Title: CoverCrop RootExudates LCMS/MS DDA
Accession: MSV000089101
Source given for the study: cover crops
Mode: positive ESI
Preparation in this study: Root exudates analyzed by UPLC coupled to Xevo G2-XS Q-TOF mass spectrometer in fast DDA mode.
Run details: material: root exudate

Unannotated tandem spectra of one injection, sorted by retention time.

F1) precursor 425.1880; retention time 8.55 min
**weak [<15%]** 343.1421, 297.1950, 245.1640, 239.1294, 239.1187, 238.1208, 211.1089, 211.0919, 209.0739, 161.1033, 83.0878
**strong [>15%]** 325.1718, 237.1121, 210.0833, 209.0808, 138.0667, 123.0419, 110.0339

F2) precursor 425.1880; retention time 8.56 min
**weak [<15%]** 385.1772, 352.2163, 325.1602, 269.1106, 239.1393, 237.1201, 211.1005, 209.0810, 158.0617, 113.0623, 110.0405
**strong [>15%]** 239.1242, 237.1069, 211.0929, 210.0847, 138.0662, 123.0402, 110.0339

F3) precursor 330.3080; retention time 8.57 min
**weak [<15%]** 313.1805, 286.3091, 268.3037, 180.1735, 141.0838, 102.0938, 88.0826, 70.0657
**strong [>15%]** 313.3261, 312.3312, 312.3202, 211.1878, 106.0866, 88.0740

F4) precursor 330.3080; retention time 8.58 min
**weak [<15%]** 286.3170, 286.3059, 268.3016, 211.1964, 102.0954, 102.0903
**strong [>15%]** 313.3321, 312.3272, 211.1827, 106.0868, 88.0795, 88.0738

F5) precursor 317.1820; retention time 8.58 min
**weak [<15%]** 272.2173, 272.2049, 254.2036, 253.1998, 244.2141, 229.1950, 227.1819, 197.1289, 173.1355, 169.1055, 147.1166, 146.1092, 131.0869
**strong [>15%]** 271.2057, 243.2113, 159.1178, 145.1018

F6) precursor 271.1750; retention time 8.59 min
**weak [<15%]** 225.0784, 225.0682, 215.1444, 185.1359, 174.1405, 173.1352, 150.1458, 143.0883, 129.0715, 119.0865, 117.0696
**strong [>15%]** 255.1200, 254.1141, 239.0912, 160.1261, 159.1190, 145.1024, 131.0875

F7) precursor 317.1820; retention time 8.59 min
**weak [<15%]** 272.2094, 244.2169, 229.1936, 227.1810, 173.1330, 161.1341, 160.1198, 147.1235, 147.1140, 146.1024
**strong [>15%]** 271.2063, 243.2128, 159.1175, 145.1022

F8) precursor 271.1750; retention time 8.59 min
**weak [<15%]** 271.1757, 227.1811, 185.1327, 119.0897
**strong [>15%]** 254.1120, 253.1884, 239.0890, 225.0724, 173.1397, 173.1319, 171.1207, 159.1198, 147.1140, 145.1012, 143.0859, 131.0851, 117.0700, 105.0696

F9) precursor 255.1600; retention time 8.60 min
**strong [>15%]** 238.1648, 238.1537, 227.1119, 223.1342, 214.2099, 214.1242, 212.0903, 200.1070, 197.1283, 185.1311, 185.1210, 184.1172, 184.0976, 181.0871, 153.0757, 121.1043, 96.0906, 81.0689

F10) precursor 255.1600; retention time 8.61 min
**strong [>15%]** 241.0418, 238.1592, 237.1458, 214.1268, 212.1457, 212.1073, 200.1159, 200.1059, 186.0848, 185.1198, 175.0970, 172.0874, 170.1021, 156.0983, 155.0896, 141.1057, 95.0884, 93.0680

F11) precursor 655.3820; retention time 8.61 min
**weak [<15%]** 655.3820, 575.2896, 519.3218, 491.1584, 407.1832, 340.2004, 335.1957, 321.2561, 271.0424, 133.1044
**strong [>15%]** 339.1958

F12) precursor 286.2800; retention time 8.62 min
**weak [<15%]** 231.1306, 227.1002, 212.1732, 185.1273, 159.0490, 153.0243, 135.0602
**strong [>15%]** 269.3083, 268.2975, 268.0919, 258.1362, 242.1958, 241.1146, 200.1507, 194.1170, 169.1004, 126.0063, 105.0401

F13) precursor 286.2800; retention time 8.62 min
**strong [>15%]** 268.3047, 251.1851, 244.1371, 242.1822, 241.1552, 226.1338, 224.0735, 202.1711, 174.1237, 169.1057, 159.0852, 159.0488, 121.1102, 119.9596, 110.0762, 106.0740, 77.0384, 71.0865

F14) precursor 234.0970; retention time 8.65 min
**weak [<15%]** 218.1401, 204.0926, 202.0851, 193.0989, 193.0872, 178.0788, 176.1464, 161.0583, 154.0110, 135.1171, 133.1040, 123.0786, 119.0881, 102.0970
**strong [>15%]** 220.1103, 219.1138, 219.1029, 218.1011

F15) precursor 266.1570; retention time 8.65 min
**strong [>15%]** 266.1603, 251.1629, 251.1335, 238.1137, 226.2298, 222.1384, 212.1659, 208.1099, 149.0434, 146.1028, 144.1451, 144.1369, 139.0125, 125.1017, 121.0995, 107.0808, 101.9476, 93.0753

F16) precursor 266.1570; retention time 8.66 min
**strong [>15%]** 266.1583, 251.0912, 249.1528, 224.1467, 223.1349, 220.1069, 208.1095, 193.1004, 187.1154, 175.1569, 175.1495, 156.8934, 144.1364, 141.0229, 133.1005, 129.0695, 81.0755, 81.0669

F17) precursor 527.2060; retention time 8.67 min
**strong [>15%]** 492.7845, 487.3137, 484.2572, 471.8677, 405.0880, 404.3287, 383.1425, 371.8042, 325.1661, 322.2672, 279.1371, 267.1591, 226.1435, 222.0243, 220.0585, 188.1080, 139.9151, 120.0892

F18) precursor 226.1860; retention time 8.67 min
**weak [<15%]** 102.0923, 83.0887
**strong [>15%]** 145.1446, 144.1387, 88.0764

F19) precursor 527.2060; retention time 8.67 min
**strong [>15%]** 518.2531, 509.3612, 509.2523, 493.3187, 492.2367, 487.3197, 487.2982, 483.1873, 445.1958, 424.2542, 424.1490, 399.1711, 359.1320, 323.2251, 321.1748, 313.1689, 300.2236, 243.2165

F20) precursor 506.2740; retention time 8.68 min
**weak [<15%]** 397.2252, 369.2410, 369.2290, 366.2026, 347.1870, 338.2069, 334.1770, 333.1620, 306.1749, 301.1445, 277.1853, 255.1449, 245.1549
**strong [>15%]** 365.1973, 337.2025, 333.1743, 305.1750, 273.1515

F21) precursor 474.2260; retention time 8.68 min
**strong [>15%]** 474.2250, 457.2220, 433.3089, 433.2251, 411.1268, 385.2680, 370.1071, 352.0759, 328.1584, 299.1956, 297.1279, 277.1660, 273.1555, 273.1169, 269.1552, 235.1696, 227.1563, 149.0639

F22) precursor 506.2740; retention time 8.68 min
**weak [<15%]** 397.2246, 369.2218, 366.2117, 347.1862, 337.1389, 337.1135, 334.1710, 306.1900, 306.1781, 287.1672, 245.1548
**strong [>15%]** 366.1960, 365.1964, 337.2067, 333.1698, 305.1781, 277.1808, 273.1487

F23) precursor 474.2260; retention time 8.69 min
**strong [>15%]** 457.1886, 434.1234, 429.1201, 428.1817, 416.1703, 394.1207, 371.3147, 352.1700, 351.0878, 349.8987, 347.1164, 341.2177, 327.1959, 315.2038, 279.1997, 278.1112, 214.1567, 142.9580

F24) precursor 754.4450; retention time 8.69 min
**weak [<15%]** 604.3986, 603.3912, 567.3799, 453.3460, 435.3306, 266.1056, 153.0746, 116.0506, 105.0398
**strong [>15%]** 754.4549, 152.0714, 134.0610

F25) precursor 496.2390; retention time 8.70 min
**strong [>15%]** 479.3239, 460.6966, 456.2872, 456.0341, 456.0188, 441.5293, 441.1956, 432.2672, 414.1322, 409.1461, 366.2044, 343.1350, 339.1853, 263.1420, 231.0828, 228.0761, 148.1303, 123.0514

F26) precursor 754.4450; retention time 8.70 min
**weak [<15%]** 736.5325, 604.3893, 585.3745, 153.0760, 135.0628
**strong [>15%]** 754.4550, 152.0708, 134.0600

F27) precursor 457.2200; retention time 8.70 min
**weak [<15%]** 413.3016, 397.3204, 380.7160, 365.2172, 333.1717, 330.9345, 306.1805, 259.1723, 256.1432, 255.1471, 217.1629
**strong [>15%]** 333.1946, 305.1793, 278.1856, 277.1954, 277.1801, 273.1507, 245.1545

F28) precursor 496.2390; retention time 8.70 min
**strong [>15%]** 479.3171, 466.2972, 456.2808, 455.0838, 436.0880, 414.7951, 386.1093, 375.1789, 373.0192, 370.1575, 360.2546, 319.0537, 313.7658, 311.0838, 210.0975, 201.1018, 197.1881, 175.0798

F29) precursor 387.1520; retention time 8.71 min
**strong [>15%]** 369.2451, 347.2280, 347.1714, 338.1489, 332.3022, 328.3083, 305.8938, 265.1247, 262.1771, 258.1306, 258.1122, 238.1835, 233.9411, 223.0431, 220.0512, 209.1374, 197.0975, 148.9820

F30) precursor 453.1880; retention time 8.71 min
**strong [>15%]** 435.3178, 413.1932, 412.2276, 412.1283, 380.1801, 379.1732, 362.1591, 361.0438, 335.1664, 301.1421, 261.0125, 253.1788, 251.1650, 248.1600, 228.0341, 223.1009, 197.1429, 123.0515

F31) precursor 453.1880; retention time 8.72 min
**strong [>15%]** 413.2203, 413.2025, 413.1321, 394.1799, 379.1800, 379.1708, 359.1621, 353.7423, 349.8884, 299.1046, 287.1462, 267.1694, 246.1324, 228.0759, 161.1363, 161.1202, 124.1179, 98.1024

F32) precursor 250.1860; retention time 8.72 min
**strong [>15%]** 248.1997, 236.0686, 235.1415, 235.1292, 234.1269, 222.1270, 221.1222, 221.1142, 207.1113, 207.1032, 166.1241, 149.1295, 135.1184, 124.0809, 123.0819, 112.1194, 109.1022, 95.0876

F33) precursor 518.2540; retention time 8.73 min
**strong [>15%]** 500.4159, 482.2354, 478.2220, 477.2042, 459.1070, 414.1315, 388.1006, 377.1441, 368.8099, 364.1691, 333.1317, 321.1378, 319.0292, 315.1774, 285.0463, 220.0942, 215.0945, 165.0928

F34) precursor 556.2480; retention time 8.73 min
**strong [>15%]** 530.6101, 527.2439, 522.2943, 517.1843, 516.2454, 515.3347, 499.2386, 493.2782, 479.2780, 454.7774, 453.2320, 433.1334, 325.1541, 293.2419, 225.1731, 211.0665, 202.1194, 186.9710

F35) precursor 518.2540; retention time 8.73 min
**strong [>15%]** 501.2921, 497.6742, 439.2059, 431.8046, 409.2208, 401.1612, 400.8369, 389.7621, 365.1349, 359.1795, 341.2150, 334.9234, 260.0183, 221.1396, 203.0655, 178.0922, 85.0442, 55.9632

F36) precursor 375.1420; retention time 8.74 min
**strong [>15%]** 357.3376, 357.2505, 335.0901, 334.2947, 329.2204, 295.1344, 274.1924, 271.1382, 242.1349, 238.9939, 231.8658, 216.0889, 206.1341, 163.1166, 133.0673, 124.9913, 119.9632, 108.0859

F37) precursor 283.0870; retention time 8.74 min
**weak [<15%]** 266.1957, 266.1576, 252.1059, 240.8514, 238.0842, 210.1281, 199.1536, 145.1015, 139.0786, 136.1193, 131.0909, 123.0891, 119.0860, 95.0851
**strong [>15%]** 267.1188, 266.1186, 251.0936, 251.0831

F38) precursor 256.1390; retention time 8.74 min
**weak [<15%]** 239.1652, 212.1143, 196.1250, 185.1240, 95.0938
**strong [>15%]** 238.1591, 223.1374, 215.1242, 214.1224, 213.1632, 209.1134, 200.1065, 186.0929, 155.0381, 146.0861, 123.1136, 111.1198, 95.0854

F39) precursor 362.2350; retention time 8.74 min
**strong [>15%]** 323.1783, 321.2380, 321.1928, 321.0377, 319.2131, 316.2105, 302.1530, 281.1476, 260.1746, 251.0985, 239.1202, 235.1069, 235.0927, 223.0994, 152.9599, 116.1120, 95.0893, 93.0704

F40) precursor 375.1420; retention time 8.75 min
**strong [>15%]** 339.2765, 335.2740, 335.1596, 315.2380, 307.1324, 293.1722, 287.1669, 246.9930, 223.1125, 171.1168, 169.1063, 160.1225, 145.1013, 140.0687, 123.1214, 81.0688, 80.9595, 79.0582

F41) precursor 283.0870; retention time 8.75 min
**weak [<15%]** 265.0965, 250.0887, 224.1539, 223.0605, 210.0519, 198.1132, 178.9982, 157.1012, 148.0744, 135.1178
**strong [>15%]** 267.1277, 267.1103, 266.1115, 252.0946, 251.0901, 241.1634, 238.0807, 237.0690

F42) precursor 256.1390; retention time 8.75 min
**weak [<15%]** 223.1382, 213.0622, 209.1258, 200.1153, 195.1104, 180.0957, 155.0923, 95.0878, 83.0855
**strong [>15%]** 239.1626, 238.1718, 238.1610, 214.1264, 214.1191, 200.1085, 199.1310, 127.0609, 109.1043

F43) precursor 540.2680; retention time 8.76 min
**strong [>15%]** 524.3134, 517.5796, 508.7988, 502.0625, 501.0393, 481.2414, 464.7740, 463.1736, 451.1615, 430.2554, 377.1553, 265.8540, 265.1963, 261.0827, 253.0833, 251.1031, 153.9827, 97.1055

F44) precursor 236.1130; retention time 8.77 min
**weak [<15%]** 208.1165, 208.1052, 206.0978, 195.1044, 194.1007, 165.0040
**strong [>15%]** 207.1077

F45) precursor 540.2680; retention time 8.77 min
**strong [>15%]** 500.2458, 499.3391, 463.7061, 458.9883, 441.3047, 432.7466, 426.8427, 399.1251, 390.3562, 354.1296, 338.2859, 322.7213, 301.0845, 287.1670, 274.0960, 227.0406, 221.1230, 123.0871

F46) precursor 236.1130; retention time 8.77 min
**weak [<15%]** 208.1199, 206.1026, 206.0828, 194.1153, 193.0970, 192.0793, 126.0409, 123.1125, 67.0594
**strong [>15%]** 208.1078, 207.1059, 194.1012

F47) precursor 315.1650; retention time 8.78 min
**weak [<15%]** 315.1651, 298.2559, 227.1396, 213.1346, 213.1259, 209.1326, 199.1114, 188.1156, 171.0876, 171.0786, 161.0913, 147.0514, 145.0643, 131.0850, 128.0639, 107.0848, 77.0391
**strong [>15%]** 187.1133

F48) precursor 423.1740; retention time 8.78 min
**strong [>15%]** 395.1761, 395.1633, 383.1963, 383.1797, 375.2620, 365.1888, 343.1337, 320.2965, 307.1429, 283.2506, 255.1056, 255.0942, 251.1103, 223.1193, 223.0930, 179.1159, 169.0989, 110.1033

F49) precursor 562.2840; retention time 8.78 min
**strong [>15%]** 544.2346, 527.2886, 518.2774, 481.4090, 435.7726, 427.1300, 426.1804, 400.1559, 371.0531, 368.1650, 326.1678, 321.1995, 281.1594, 245.0686, 206.1665, 204.0967, 197.1014, 189.0512

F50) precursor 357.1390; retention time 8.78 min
**strong [>15%]** 317.2346, 316.2332, 282.2883, 276.1808, 263.1463, 260.2224, 259.1117, 251.1337, 217.9868, 217.2128, 216.0300, 209.1414, 203.1434, 202.1353, 197.8938, 157.0946, 136.9991, 121.1051

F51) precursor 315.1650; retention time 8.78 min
**weak [<15%]** 315.1678, 230.1236, 220.1466, 213.1286, 209.1218, 209.1035, 181.1018, 171.1165, 171.0808, 148.0082, 131.0884, 107.0946, 95.0867
**strong [>15%]** 199.1122, 188.1191, 187.1184, 187.1089, 145.0638

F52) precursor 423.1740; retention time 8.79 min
**strong [>15%]** 406.2306, 395.1587, 389.2110, 363.2680, 363.2312, 343.1438, 343.1278, 325.1785, 320.3070, 320.2884, 269.1227, 251.1140, 245.1594, 223.1042, 215.1776, 199.1268, 195.1225, 123.9500

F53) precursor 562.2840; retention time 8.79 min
**strong [>15%]** 545.3723, 524.2894, 503.2799, 464.2643, 439.8138, 414.1357, 389.1637, 347.2532, 313.1202, 311.1493, 301.0738, 284.1291, 262.1070, 259.0864, 221.9578, 207.1444, 124.0803, 85.0692

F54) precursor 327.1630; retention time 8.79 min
**strong [>15%]** 286.2153, 286.1842, 286.1140, 281.1931, 277.1897, 219.0817, 210.1047, 207.1018, 194.0667, 185.0093, 160.0763, 158.9744, 147.0881, 145.9549, 137.9683, 128.0729, 122.0643, 111.0847

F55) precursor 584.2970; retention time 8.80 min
**strong [>15%]** 545.1741, 543.1973, 503.0085, 502.3268, 501.9648, 454.7832, 427.1282, 387.1177, 312.1543, 301.1601, 285.2622, 279.0953, 270.1454, 228.1038, 210.0730, 209.1122, 195.0625, 133.0953

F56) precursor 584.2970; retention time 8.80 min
**weak [<15%]** 553.2874, 543.2530, 491.7622, 458.0642, 441.1924, 409.2299, 403.2478, 359.1700, 343.1314, 329.1428, 274.9753, 242.2118, 184.1109, 175.1037, 121.0613, 106.0810
**strong [>15%]** 584.2977, 513.3810

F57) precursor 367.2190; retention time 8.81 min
**weak [<15%]** 367.2228, 316.1069, 285.1377, 285.0973, 267.1399, 261.1449, 239.2498, 236.1397, 235.1319, 229.1263, 219.0915, 193.1292, 193.0616, 185.1020, 184.0279, 170.0011
**strong [>15%]** 327.1975, 327.1567

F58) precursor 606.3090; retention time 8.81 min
**strong [>15%]** 598.8115, 578.2581, 569.3484, 560.3652, 524.3076, 524.1965, 512.7651, 487.2429, 483.2368, 442.2099, 435.2032, 415.9430, 407.1026, 357.1731, 344.1276, 326.9068, 302.0807, 256.1133

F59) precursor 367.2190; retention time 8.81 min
**weak [<15%]** 326.2436, 295.1812, 291.1989, 285.1742, 279.1685, 195.0747, 170.0028, 165.0928, 155.0039, 148.1161, 147.1218, 142.0102, 98.9850, 98.9781
**strong [>15%]** 327.2040, 327.1871, 327.1612, 175.0223

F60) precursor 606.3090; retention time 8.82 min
**strong [>15%]** 592.6227, 589.3796, 589.2527, 587.6330, 578.2797, 533.5331, 526.0461, 518.2922, 418.3047, 401.2150, 390.1532, 351.1736, 336.1954, 335.1446, 293.1326, 258.1646, 152.0724, 117.9627
